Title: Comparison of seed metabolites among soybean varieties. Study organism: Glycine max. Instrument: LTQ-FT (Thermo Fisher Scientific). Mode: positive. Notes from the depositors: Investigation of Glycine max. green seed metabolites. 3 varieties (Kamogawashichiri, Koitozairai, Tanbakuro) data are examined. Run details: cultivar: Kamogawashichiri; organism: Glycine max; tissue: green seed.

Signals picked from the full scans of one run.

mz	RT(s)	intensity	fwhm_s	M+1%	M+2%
1140.656	1354	4.4e3	93	-	-
469.354	1354	2.5e3	44	29	-
540.947	1354	1.9e3	13	-	-
405.197	1354	1.3e3	80	-	-
188.017	1354	1.2e3	40	-	-
304.637	1354	1.1e3	81	-	-
378.049	1354	9.4e2	34	-	-
607.202	1357	5.9e3	11	-	-
391.284	1357	3.1e3	32	-	-
810.460	1357	1.7e3	78	77	-
810.326	1357	1.2e3	13	-	-
811.921	1360	2.2e3	68	-	-
1119.556	1360	2.0e3	16	-	-
609.266	1360	1.7e3	94	-	-
810.349	1360	1.3e3	77	-	-
810.396	1360	1.2e3	44	-	-
626.280	1360	9.3e2	16	-	-
579.135	1362	6.5e3	18	-	-
580.139	1362	5.0e3	13	-	-
667.223	1362	4.9e3	10	-	-
378.016	1362	2.2e3	27	-	-
596.160	1362	1.6e3	11	-	-
579.112	1362	1.4e3	13	-	-
220.121	1365	3.4e3	7	-	-
1118.779	1365	2.8e3	22	-	-
1101.784	1365	2.0e3	71	-	-
1119.814	1365	2.0e3	13	-	-
1119.603	1365	1.7e3	25	-	-
559.352	1365	1.5e3	20	-	-
380.022	1365	1.5e3	63	-	-
975.519	1367	5.1e3	7	-	-
1118.690	1367	4.2e3	78	-	-
639.175	1367	4.1e3	15	63	-
482.259	1367	3.9e3	7	-	-
412.217	1367	3.8e3	12	-	-
220.123	1367	3.6e3	10	-	-
423.211	1367	3.0e3	12	25	-
266.232	1367	2.2e3	47	-	-
1146.757	1367	1.8e3	18	-	-
380.026	1367	1.2e3	36	-	-
